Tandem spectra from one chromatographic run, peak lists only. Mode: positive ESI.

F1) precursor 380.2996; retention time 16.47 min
69.0669 33 | 70.0674 11 | 102.1240 13 | 362.2737 100

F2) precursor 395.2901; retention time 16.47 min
67.0551 20 | 89.1026 8 | 120.0761 13 | 128.0602 23 | 148.0816 20 | 149.0147 5 | 159.0780 5 | 178.0803 11 | 193.0935 6 | 225.1519 18 | 360.2583 100 | 377.2708 63 | 395.2902 8

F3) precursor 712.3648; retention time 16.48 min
70.0709 6 | 101.0728 3 | 181.0995 5 | 207.1058 4 | 209.0921 16 | 214.1531 3 | 263.1320 37 | 337.1490 100 | 376.2263 4 | 422.2286 18 | 422.2489 11 | 450.2374 63 | 712.3541 55

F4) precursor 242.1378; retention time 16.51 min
55.0574 22 | 55.9380 6 | 83.0497 48 | 110.0550 4 | 123.0852 4 | 140.0699 56 | 141.9587 22 | 196.1307 100

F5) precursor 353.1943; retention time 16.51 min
86.0985 8 | 91.0576 28 | 105.0723 6 | 110.0728 10 | 117.0700 3 | 121.0621 7 | 131.0868 3 | 133.0606 11 | 137.0665 7 | 155.0861 42 | 158.0625 15 | 159.1262 12 | 165.0526 25 | 165.0752 4 | 171.0854 4 | 172.1040 4 | 173.1396 28 | 187.1046 12 | 199.1113 26 | 209.1325 18 | 215.1049 13 | 223.1480 9 | 225.1553 18 | 227.1524 9 | 239.1331 7 | 253.1592 19 | 255.1723 15 | 257.1431 10 | 281.1595 5 | 299.1609 100 | 299.1911 26 | 317.1766 8 | 317.2344 22 | 335.1877 64 | 353.1946 17

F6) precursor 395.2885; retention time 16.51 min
105.0694 17 | 128.0627 19 | 147.0745 5 | 152.0736 20 | 160.0756 10 | 185.0957 11 | 261.1928 7 | 274.1005 7 | 360.2407 16 | 360.2632 31 | 377.1064 8 | 377.2791 100

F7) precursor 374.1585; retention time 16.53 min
73.0460 5 | 86.0945 4 | 117.0638 4 | 123.0758 5 | 127.0512 9 | 128.0626 26 | 129.0679 17 | 129.0811 5 | 131.0552 3 | 145.0601 5 | 146.0664 5 | 150.0632 3 | 152.1031 3 | 157.0580 21 | 158.0769 19 | 159.0425 11 | 160.0408 5 | 160.0551 3 | 174.0668 52 | 175.0749 57 | 187.0759 21 | 189.0916 68 | 205.0767 4 | 233.0805 100 | 268.0050 5 | 270.0025 18 | 311.1861 7 | 311.2048 5 | 358.0602 42

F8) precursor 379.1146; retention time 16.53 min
67.0534 9 | 81.0766 22 | 95.0846 3 | 150.0883 10 | 151.1135 3 | 152.1336 3 | 273.1842 18 | 333.2709 30 | 344.2606 41 | 361.2472 16 | 361.2646 11 | 361.2848 42 | 379.1201 100

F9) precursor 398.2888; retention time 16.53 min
70.0669 7 | 96.0835 2 | 137.1043 6 | 152.1075 1 | 210.0754 4 | 212.1598 3 | 248.1643 10 | 268.1894 6 | 268.2055 5 | 345.2604 9 | 352.2272 6 | 398.2908 100

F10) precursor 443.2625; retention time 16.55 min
86.0945 8 | 130.0619 6 | 132.1035 3 | 142.0748 13 | 144.0861 20 | 156.0813 24 | 158.0937 88 | 167.0676 7 | 168.0852 31 | 185.1119 11 | 196.0771 8 | 211.0738 16 | 241.1269 9 | 249.1154 27 | 267.1566 14 | 284.1767 38 | 312.1803 25 | 443.2679 100

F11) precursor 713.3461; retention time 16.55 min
70.0661 12 | 217.1197 20 | 217.1388 33 | 229.1526 100 | 245.1164 22 | 338.1283 7 | 367.1968 4 | 421.0654 12 | 457.1953 30 | 473.2915 17 | 485.2090 13

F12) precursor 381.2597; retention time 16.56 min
70.0687 34 | 145.1000 65 | 168.0833 70 | 222.1161 80 | 222.1319 60 | 307.1202 94 | 345.1893 100

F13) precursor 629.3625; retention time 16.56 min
70.0669 16 | 263.1371 44 | 322.1780 35 | 360.1934 100 | 366.1412 11 | 436.1920 6 | 584.3254 7 | 591.2628 21 | 609.2552 37

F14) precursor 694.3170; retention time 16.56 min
181.0735 9 | 209.0614 5 | 209.0727 26 | 226.0964 82 | 245.1107 3 | 245.1240 8 | 292.1030 6 | 309.1243 20 | 309.1449 26 | 337.1053 12 | 337.1313 48 | 360.1601 6 | 367.2059 13 | 450.1959 7 | 450.2121 46 | 450.2341 23 | 622.2511 4 | 694.3199 100

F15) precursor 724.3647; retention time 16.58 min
70.0622 4 | 120.0812 5 | 144.0959 5 | 207.1046 3 | 208.1132 6 | 209.0930 20 | 217.1299 10 | 320.1320 6 | 337.1541 98 | 345.2021 9 | 388.2072 5 | 388.2316 6 | 516.2792 7 | 553.2532 21 | 553.2723 33 | 553.2941 15 | 581.2645 100 | 611.3213 11 | 724.3754 27

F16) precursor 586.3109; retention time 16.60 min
70.0660 20 | 71.0702 5 | 168.1199 3 | 211.1374 4 | 241.1423 4 | 263.1369 36 | 264.1431 36 | 265.1380 25 | 322.1682 3 | 322.1758 6 | 323.1902 8 | 360.1670 7 | 360.1904 40 | 361.1935 100 | 362.1856 52 | 362.2046 29 | 421.2465 5 | 501.1614 4 | 542.2838 6

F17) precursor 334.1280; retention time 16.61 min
80.0518 3 | 91.0549 24 | 141.0881 3 | 150.0579 4 | 172.1116 40 | 182.1048 8 | 200.1055 100 | 218.1151 10 | 246.1149 12 | 270.1055 4 | 288.1319 21

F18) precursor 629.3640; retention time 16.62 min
70.0671 7 | 239.1359 9 | 263.1407 34 | 289.1449 3 | 360.1868 100 | 387.1339 4 | 389.2248 7 | 405.1688 4 | 538.1779 4 | 584.3025 25 | 609.2346 5 | 609.3113 5 | 611.2654 3

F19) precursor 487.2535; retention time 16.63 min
70.0671 20 | 197.1230 6 | 263.1389 100 | 322.1710 5 | 487.2501 13

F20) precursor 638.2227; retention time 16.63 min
201.9872 2 | 216.0409 2 | 223.0495 11 | 245.0667 2 | 271.0517 8 | 299.0332 9 | 331.1540 2 | 342.1286 5 | 368.0989 40 | 386.1228 10 | 396.0960 20 | 414.0835 8 | 414.1031 26 | 414.1215 5 | 507.1216 3 | 554.1642 9 | 554.1891 6 | 592.2057 32 | 592.2459 22 | 594.2111 3 | 621.3069 13 | 638.2251 100

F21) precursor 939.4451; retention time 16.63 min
217.1369 17 | 229.1486 16 | 259.0894 10 | 338.1372 22 | 338.1499 9 | 360.1791 8 | 439.1936 7 | 467.1522 10 | 467.1716 5 | 564.2360 15 | 606.2380 11 | 606.2776 13 | 606.3179 5 | 683.2922 21 | 711.2530 6 | 711.2916 100

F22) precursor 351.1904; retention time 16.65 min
79.0541 10 | 105.0730 3 | 159.1111 13 | 213.1517 8 | 246.0994 4 | 271.2119 9 | 315.1895 14 | 333.1780 5 | 333.1987 15 | 333.2239 12 | 351.1953 100

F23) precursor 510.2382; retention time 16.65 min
220.1162 5 | 280.1451 9 | 351.1129 10 | 362.1717 28 | 363.1728 3 | 510.2391 100

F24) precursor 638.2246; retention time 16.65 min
223.0478 14 | 223.0626 5 | 231.9708 14 | 269.0392 38 | 271.0423 35 | 272.0691 15 | 273.0779 5 | 340.1084 23 | 342.1364 45 | 368.0900 29 | 368.1044 44 | 368.1213 50 | 396.0921 86 | 414.1063 100 | 414.1238 19 | 469.1166 17 | 469.1385 20 | 554.1855 36 | 592.2385 82 | 594.2330 7 | 594.2520 22 | 610.2018 30 | 610.2314 23 | 610.2715 38 | 620.1840 23

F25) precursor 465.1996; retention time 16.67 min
204.0695 12 | 235.1457 9 | 289.0901 4 | 289.1140 11 | 303.1478 4 | 305.1167 18 | 351.1475 4 | 465.2014 100

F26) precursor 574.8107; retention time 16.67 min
70.0691 15 | 84.0458 5 | 86.0953 24 | 166.0941 7 | 181.0995 21 | 209.0891 4 | 226.1220 6 | 240.0915 6 | 243.1363 26 | 263.1265 11 | 263.1412 39 | 263.1620 6 | 264.1469 6 | 294.1692 6 | 294.1834 10 | 322.1694 13 | 354.1574 10 | 355.1841 11 | 360.1906 100 | 361.1717 14 | 361.1979 42 | 367.1468 7 | 407.2589 22 | 436.2719 16

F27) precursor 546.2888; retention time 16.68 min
72.0850 18 | 129.1010 18 | 197.1242 12 | 225.1200 22 | 353.2102 100 | 381.1981 45 | 381.2210 24 | 546.2841 11

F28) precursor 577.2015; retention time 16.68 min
577.1061 12 | 577.1637 37 | 577.2033 100 | 577.2343 37 | 577.2620 3 | 577.3121 78 | 577.3851 12

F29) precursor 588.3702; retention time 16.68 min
183.1443 61 | 211.1332 52 | 211.1455 9 | 219.1448 9 | 229.1433 18 | 237.1332 19 | 264.1388 10 | 342.2253 100 | 342.2415 28 | 362.1585 23 | 475.2515 20 | 544.1981 56

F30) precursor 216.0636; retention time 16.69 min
55.0596 11 | 71.0461 84 | 126.0884 32 | 128.0435 64 | 146.0596 17 | 198.1047 100 | 198.1141 90

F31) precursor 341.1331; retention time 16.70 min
65.0389 8 | 91.0536 36 | 109.0992 3 | 128.0643 7 | 140.0512 21 | 144.0548 15 | 152.0625 58 | 157.0661 12 | 165.0675 39 | 167.0591 100 | 168.0614 8 | 176.0589 13 | 185.0679 4 | 195.0578 22 | 212.0811 21 | 215.0248 9 | 226.0849 5 | 233.0534 5 | 247.0836 15 | 248.0795 25 | 255.0778 5 | 263.1181 10 | 291.0947 32 | 291.1129 22 | 295.1140 22 | 323.1291 17 | 323.1481 28 | 324.0836 6

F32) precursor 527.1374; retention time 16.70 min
209.1341 17 | 272.0945 7 | 319.0980 5 | 350.2042 5 | 403.0984 17 | 449.0710 18 | 449.1118 100 | 491.1139 76 | 491.1357 38 | 509.1213 32 | 509.1333 19 | 509.2248 6

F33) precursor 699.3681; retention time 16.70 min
70.0676 7 | 147.0993 5 | 212.1342 5 | 217.1363 19 | 227.1057 12 | 244.1156 9 | 244.1279 48 | 245.1253 9 | 281.0556 6 | 438.2287 5 | 488.2436 100 | 699.3707 26

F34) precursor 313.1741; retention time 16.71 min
81.0741 6 | 82.0669 14 | 84.0835 11 | 93.0554 6 | 108.0778 29 | 120.0850 27 | 126.0888 100 | 136.0695 23 | 136.0851 7 | 138.0554 11 | 138.0654 11 | 139.0571 11 | 154.0843 99 | 164.0682 28 | 168.1011 16 | 182.0804 19 | 195.0813 4 | 267.1727 35

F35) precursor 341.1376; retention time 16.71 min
77.0427 8 | 91.0596 9 | 120.0816 8 | 129.0732 16 | 137.0559 40 | 140.0399 11 | 140.0533 22 | 152.0659 45 | 164.0451 6 | 165.0706 29 | 166.0752 100 | 167.0535 21 | 167.0684 18 | 168.0494 18 | 187.0792 28 | 189.0613 19 | 189.0992 13 | 202.0728 52 | 211.0737 40 | 212.0806 20 | 213.0570 27 | 219.0831 14 | 220.0817 7 | 239.0702 7 | 240.0827 28 | 248.0845 43 | 251.1015 22 | 263.0973 96 | 270.0848 60 | 271.0819 38 | 291.0886 39 | 291.1095 12 | 296.1013 16 | 323.1136 66 | 324.0833 8 | 341.1410 51

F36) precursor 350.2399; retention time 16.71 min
70.0657 11 | 86.0932 18 | 122.1031 7 | 130.0772 11 | 149.1096 4 | 151.0771 12 | 152.0814 4 | 163.1209 4 | 276.1939 8 | 276.2072 39 | 279.1302 32 | 314.1782 45 | 322.2162 6 | 350.2385 100

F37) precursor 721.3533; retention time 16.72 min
263.1401 7 | 350.1722 5 | 392.1680 16 | 450.2263 100 | 465.2115 41 | 593.2609 16 | 593.2825 82 | 593.3132 20 | 623.2606 47 | 676.3008 14 | 676.3301 35 | 676.3871 21 | 719.0406 14

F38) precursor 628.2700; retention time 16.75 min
70.0667 1 | 86.0984 1 | 217.0845 1 | 261.0993 1 | 289.1032 5 | 346.1656 1 | 346.1832 1 | 376.1684 1 | 383.2869 2 | 404.1474 12 | 420.1868 1 | 420.2071 3 | 477.1648 3 | 511.2997 1 | 562.2582 3 | 582.2722 10 | 590.2494 2 | 608.2753 12 | 608.3141 2 | 610.2649 4 | 610.2945 2 | 628.2684 100

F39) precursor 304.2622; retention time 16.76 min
70.0675 1 | 129.0595 5 | 130.0660 4 | 131.0730 2 | 146.0955 20 | 160.1151 10 | 161.1175 16 | 172.8638 11 | 217.0636 6 | 270.2112 8 | 270.2367 8 | 286.2462 5 | 304.2618 100

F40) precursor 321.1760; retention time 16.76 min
120.0726 35 | 135.1171 74 | 161.9837 41 | 165.0688 82 | 246.0540 100

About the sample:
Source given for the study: vinegar
Acquired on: Agilent 5977B,  TripleTOF5600
Material: commercial vinegar
Title: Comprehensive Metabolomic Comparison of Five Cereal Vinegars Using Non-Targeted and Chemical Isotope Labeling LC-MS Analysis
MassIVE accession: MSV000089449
